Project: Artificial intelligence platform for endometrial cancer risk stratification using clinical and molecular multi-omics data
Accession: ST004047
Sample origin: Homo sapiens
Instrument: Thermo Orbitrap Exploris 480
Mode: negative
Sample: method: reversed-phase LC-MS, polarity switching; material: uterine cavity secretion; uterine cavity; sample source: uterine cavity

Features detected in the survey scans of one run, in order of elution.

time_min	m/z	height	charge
0.71	378.893	9.9e5	-
0.71	271.004	8.6e5	-
0.71	147.996	8.6e5	-
0.71	268.104	8.2e5	-
0.71	265.048	7.6e5	-
0.71	260.979	7.5e5	-
0.71	239.925	6.8e5	-
0.71	400.941	6.0e5	-
0.71	248.864	6.0e5	-
0.71	260.928	5.8e5	-
0.71	319.875	5.3e5	-
0.71	343.919	5.3e5	-
0.71	344.018	4.9e5	-
0.71	361.911	4.9e5	-
0.72	205.017	2.6e6	-
0.72	376.896	7.3e5	-
0.72	298.114	7.1e5	-
0.72	241.922	4.7e5	-
0.72	217.048	4.3e5	-
0.73	152.002	3.9e6	-
0.73	357.917	3.9e6	-
0.73	292.773	1.7e6	-
0.73	286.060	1.2e6	-
0.73	174.088	9.9e5	-
0.73	221.067	8.7e5	-
0.73	245.043	7.4e5	-
0.73	211.883	5.1e5	-
0.74	87.009	3.3e6	-
0.74	347.995	2.9e6	-
0.74	172.015	2.6e6	-
0.74	186.861	2.2e6	-
0.74	306.968	1.7e6	-
0.74	112.052	1.4e6	-
0.74	188.021	1.2e6	-
0.74	349.885	6.2e5	-
0.74	136.007	5.3e5	-
0.74	130.062	5.0e5	-
0.74	320.935	4.9e5	-
0.75	380.714	3.9e6	-
0.75	242.080	1.6e6	-
0.75	383.119	1.3e6	-
0.75	580.164	8.0e5	-
0.75	399.862	7.8e5	-
0.75	182.057	7.0e5	-
0.75	275.054	6.5e5	-
0.75	144.967	5.9e5	-
0.76	204.004	4.6e6	-
0.76	560.591	3.2e6	-
0.76	140.012	3.1e6	-
0.76	357.839	2.7e6	-
0.76	102.056	2.5e6	-
0.76	597.097	2.3e6	1
0.76	558.594	2.2e6	-
0.76	283.945	2.0e6	-
0.76	355.842	2.0e6	-
0.76	812.393	1.6e6	-
0.76	206.001	1.3e6	-
0.76	418.112	1.2e6	-
0.76	299.880	1.2e6	-
0.76	359.836	1.2e6	-
0.76	808.400	1.2e6	-
0.76	415.798	1.1e6	-
0.76	75.009	1.1e6	-
0.76	794.422	1.1e6	-
0.76	498.638	1.1e6	-
0.76	80.917	9.4e5	-
0.76	373.813	8.8e5	-
0.76	620.546	8.6e5	-
0.76	589.672	7.8e5	-
0.76	616.552	7.6e5	-
0.76	533.711	7.6e5	-
0.76	471.757	7.5e5	-
0.76	618.550	7.4e5	-
0.76	796.420	7.3e5	-
0.76	347.075	7.3e5	-
0.76	269.929	6.9e5	-
0.76	532.583	6.8e5	-
0.76	667.600	6.6e5	-
0.76	494.810	6.5e5	-
0.76	649.628	6.3e5	-
0.76	665.602	6.2e5	-
0.76	475.753	6.1e5	-
0.76	752.438	6.0e5	-
0.76	607.644	6.0e5	-
0.76	647.631	5.8e5	-
0.76	535.708	5.7e5	-
0.76	593.667	5.3e5	-
0.76	529.716	5.3e5	-
0.76	398.695	5.2e5	-
0.76	371.816	5.1e5	-
0.76	517.777	5.1e5	-
0.76	373.843	5.1e5	-
0.76	816.387	4.9e5	-
0.76	651.625	4.9e5	-
0.76	223.082	4.8e5	-
0.76	547.688	4.7e5	-
0.76	897.436	4.6e5	-
0.76	489.730	4.6e5	-
0.76	549.686	4.6e5	-
0.76	332.751	4.6e5	-
0.76	298.752	4.6e5	-
0.76	663.605	4.4e5	-
0.77	326.759	4.7e6	-
0.77	502.632	4.0e6	-
0.77	444.674	3.7e6	-
0.77	442.677	3.6e6	-
0.77	500.635	3.1e6	-
0.77	518.606	3.0e6	-
0.77	460.648	2.9e6	-
0.77	562.588	2.9e6	-
0.77	458.651	2.9e6	-
0.77	504.629	2.8e6	-
0.77	132.012	2.8e6	-
0.77	578.562	2.7e6	-
0.77	520.603	2.6e6	-
0.77	446.671	2.5e6	-
0.77	386.715	2.2e6	-
0.77	134.895	2.2e6	-
0.77	384.718	2.1e6	-
0.77	574.568	2.1e6	-
0.77	516.609	2.1e6	-
0.77	197.970	1.9e6	-
0.77	462.645	1.9e6	-
0.77	330.754	1.9e6	-
0.77	580.559	1.7e6	-
0.77	564.585	1.6e6	-
0.77	189.971	1.5e6	-
0.77	522.601	1.4e6	-
0.77	440.680	1.4e6	-
0.77	506.626	1.3e6	-
0.77	810.396	1.3e6	-
0.77	592.539	1.3e6	-
0.77	759.150	1.3e6	1
0.77	400.692	1.3e6	-
0.77	388.712	1.2e6	-
0.77	594.536	1.1e6	-
0.77	456.653	1.1e6	-
0.77	382.721	1.0e6	-
0.77	448.668	1.0e6	-
0.77	590.542	9.9e5	-
0.77	634.523	9.5e5	-
0.77	636.521	9.3e5	-
0.77	514.612	9.0e5	-
0.77	413.800	8.9e5	-
0.77	464.642	8.4e5	-
0.77	476.622	8.4e5	-
0.77	694.479	8.3e5	-
0.77	826.370	8.1e5	-
0.77	417.794	8.1e5	-
0.77	404.686	8.1e5	-
0.77	473.756	8.1e5	-
0.77	474.625	8.0e5	-
0.77	591.670	8.0e5	-
0.77	531.714	8.0e5	-
0.77	243.027	7.7e5	-
0.77	252.777	7.6e5	-
0.77	536.577	7.5e5	-
0.77	340.736	7.2e5	-
0.77	814.391	7.1e5	-
0.77	136.892	7.1e5	-
0.77	754.436	6.9e5	-
0.77	199.967	6.7e5	-
0.77	792.426	6.7e5	-
0.77	828.367	6.7e5	-
0.77	582.556	6.2e5	-
0.77	566.582	6.2e5	-
0.77	824.373	6.2e5	-
0.77	130.889	6.1e5	-
0.77	696.476	6.0e5	-
0.77	478.619	5.7e5	-
0.77	806.402	5.4e5	-
0.77	299.919	5.2e5	-
0.77	750.441	5.1e5	-
0.77	149.046	5.0e5	-
0.77	431.771	5.0e5	-
0.77	436.852	4.8e5	-
0.77	650.497	4.7e5	-
0.77	166.975	4.6e5	-
0.77	798.416	4.6e5	-
0.77	371.846	4.3e5	-
0.78	328.757	3.6e6	-
0.78	576.565	3.2e6	-
0.78	164.836	2.8e6	-
0.78	324.762	2.4e6	-
0.78	125.018	1.4e6	-
0.78	402.689	1.4e6	-
0.78	173.093	1.3e6	-
0.78	344.730	1.3e6	-
0.78	692.482	7.1e5	-
0.78	315.885	7.0e5	-
0.78	556.596	6.4e5	-
0.78	241.960	5.7e5	-
0.78	678.506	5.7e5	-
0.78	632.526	5.7e5	-
0.78	638.518	5.3e5	-
0.78	830.364	5.0e5	-
0.78	736.464	5.0e5	-
0.78	508.623	4.7e5	-
0.78	158.847	4.4e5	-
0.79	308.099	1.7e6	-
0.79	342.733	1.4e6	-
0.79	105.019	1.3e6	-
0.79	112.040	1.2e6	-
0.79	534.581	1.0e6	-
0.79	863.243	1.0e6	-
0.79	168.043	9.0e5	-
0.79	596.533	8.6e5	-
0.79	173.057	7.5e5	-
0.79	144.067	6.9e5	-
0.79	290.088	6.8e5	-
0.79	346.728	5.2e5	-
0.79	128.892	5.0e5	-
0.79	361.091	4.6e5	-
0.80	425.081	2.4e6	1
0.80	304.034	2.2e6	-
0.80	166.018	2.1e6	-
0.80	119.035	1.6e6	-
0.80	226.996	1.0e6	-
0.80	279.908	1.0e6	-
0.80	274.104	9.0e5	-
0.80	300.039	8.9e5	-
0.80	114.020	6.7e5	-
0.80	146.082	6.6e5	-
0.80	302.746	4.7e5	-
0.80	410.742	4.5e5	-
0.82	145.014	2.2e6	-
0.82	183.016	1.3e6	-
0.82	231.099	5.4e5	-
0.82	482.102	5.2e5	-
0.82	288.778	4.4e5	-
0.83	189.034	1.0e6	-
0.83	380.987	7.5e5	-
0.83	215.067	6.7e5	-
0.83	274.141	6.2e5	-
0.83	253.981	5.2e5	-
0.84	282.084	4.7e6	-
0.84	226.977	4.0e6	-
0.84	655.108	3.5e6	1
0.84	322.044	3.4e6	-
0.84	71.014	3.1e6	-
0.84	129.019	3.0e6	-
0.84	111.020	2.8e6	-
0.84	288.120	2.7e6	-
0.84	187.991	2.7e6	-
0.84	238.025	2.7e6	-
0.84	187.042	2.7e6	-
0.84	337.044	2.5e6	1
0.84	101.024	2.5e6	-
0.84	260.023	2.3e6	-
0.84	404.014	2.3e6	-
0.84	677.090	2.2e6	-
0.84	320.062	2.0e6	-
0.84	130.051	1.9e6	-
0.84	199.072	1.9e6	-
0.84	305.018	1.8e6	-
0.84	342.044	1.8e6	-
0.84	217.083	1.4e6	-
0.84	213.889	1.4e6	-
0.84	418.194	1.4e6	-
0.84	246.961	1.4e6	-
0.84	987.900	1.3e6	-
0.84	221.012	1.3e6	-
0.84	134.047	1.3e6	-
0.84	116.035	1.1e6	-
0.84	148.044	1.1e6	-
0.84	256.094	1.1e6	-
0.84	290.874	1.1e6	-
0.84	303.083	1.0e6	-
0.84	303.050	1.0e6	-
0.84	125.873	1.0e6	-
0.84	187.109	9.9e5	-
0.84	720.061	9.9e5	-
0.84	188.056	9.7e5	-
0.84	185.057	9.6e5	-
0.84	110.025	9.0e5	-
0.84	211.001	9.0e5	-
0.84	215.886	8.8e5	-
0.84	240.022	8.5e5	-
0.84	735.049	8.4e5	-
0.84	359.870	8.1e5	-
0.84	406.011	8.0e5	-
0.84	270.960	7.8e5	-
0.84	461.973	7.1e5	-
0.84	193.815	7.0e5	-
0.84	453.075	7.0e5	-
0.84	402.969	6.3e5	-
0.84	417.831	5.9e5	-
0.84	368.060	5.1e5	-
0.85	111.009	2.9e6	-
0.85	294.933	2.8e6	-
0.85	362.051	2.5e6	-
0.85	110.985	1.9e6	-
0.85	115.004	1.7e6	-
0.85	201.802	1.6e6	-
0.85	173.009	1.5e6	-
0.85	95.095	1.4e6	-
0.85	160.062	1.2e6	-
0.85	131.091	1.2e6	-
0.85	558.064	1.1e6	-
0.85	157.863	9.8e5	-
0.85	161.045	9.6e5	-
0.85	85.029	9.2e5	-
0.85	347.040	9.1e5	-
0.85	336.061	8.9e5	-
0.85	662.101	8.7e5	-
0.85	159.860	7.4e5	-
0.85	72.993	6.8e5	-
0.85	664.117	5.3e5	-
0.86	160.007	2.6e6	-
0.86	245.114	1.2e6	-
0.86	99.009	9.3e5	-
0.86	324.529	8.9e5	-
0.86	217.966	8.9e5	-
0.86	909.905	8.4e5	-
0.86	264.897	7.6e5	-
0.86	915.805	7.4e5	-
0.86	554.123	5.7e5	-
0.87	215.054	2.4e6	-
0.87	73.029	2.0e6	-
0.87	322.856	1.4e6	-
0.87	154.928	1.3e6	-
0.87	320.859	1.1e6	-
0.87	162.996	9.5e5	-
0.87	277.086	8.9e5	-
0.87	262.900	8.4e5	-
0.87	410.742	6.9e5	-
0.87	388.712	5.9e5	-
0.87	522.601	5.1e5	-
0.87	464.642	4.8e5	-
0.87	380.815	4.7e5	-
0.87	336.833	4.6e5	-
0.87	590.542	4.4e5	-
0.88	160.999	2.8e6	-
0.88	444.674	1.9e6	-
0.88	580.560	8.7e5	-
0.88	564.585	7.1e5	-
0.88	294.824	7.0e5	-
0.88	506.626	6.7e5	-
0.88	219.077	6.5e5	-
0.88	324.853	6.5e5	-
0.88	812.394	5.9e5	-
0.88	448.004	5.7e5	-
0.88	440.679	5.5e5	-
0.88	534.580	5.2e5	-
0.88	532.584	5.1e5	-
0.88	402.689	4.9e5	-
0.88	470.697	4.5e5	-
0.89	426.022	3.2e6	-
0.89	810.397	7.3e5	-
0.89	309.109	6.5e5	-
0.89	476.622	5.2e5	-
0.89	808.399	5.2e5	-
0.89	239.015	4.9e5	-
0.89	456.654	4.6e5	-
0.89	468.700	4.6e5	-
0.89	448.668	4.6e5	-
0.90	248.960	3.4e6	-
0.90	96.960	3.1e6	-
0.90	170.944	1.8e6	-
0.90	224.999	1.6e6	-
0.90	194.989	1.5e6	-
0.90	152.978	6.5e5	-
0.90	172.941	6.2e5	-
0.90	136.892	5.5e5	-
0.90	634.524	5.3e5	-
0.90	223.008	4.4e5	-
0.90	252.778	4.4e5	-
0.90	333.059	4.3e5	-
0.91	226.830	1.1e6	-
0.91	122.025	8.0e5	-
0.91	352.783	7.1e5	-
0.91	350.786	5.8e5	-
0.91	279.099	5.3e5	-
0.91	156.925	4.5e5	-
0.93	168.028	1.7e6	-
0.93	236.866	6.8e5	-
0.93	290.848	6.2e5	-
0.93	88.988	5.6e5	-
0.94	292.845	7.4e5	-
0.94	314.893	4.8e5	-
0.94	87.045	4.6e5	-
0.96	126.913	1.7e6	-
0.96	259.022	1.0e6	-
0.96	126.914	8.4e5	-
0.97	174.030	8.3e5	-
0.97	131.035	7.9e5	-
0.98	126.911	2.0e6	-
0.98	118.970	1.8e6	-
0.98	126.900	1.4e6	-
0.98	879.895	7.4e5	-
0.98	198.075	4.6e5	-
0.98	209.030	4.3e5	-
0.99	211.883	8.1e5	-
1.00	292.773	1.5e6	-
1.00	178.973	6.4e5	-
1.03	278.854	5.5e5	-
1.03	280.978	4.6e5	-
1.04	357.917	4.1e6	1
1.04	380.714	3.9e6	-
1.04	253.809	1.5e6	-
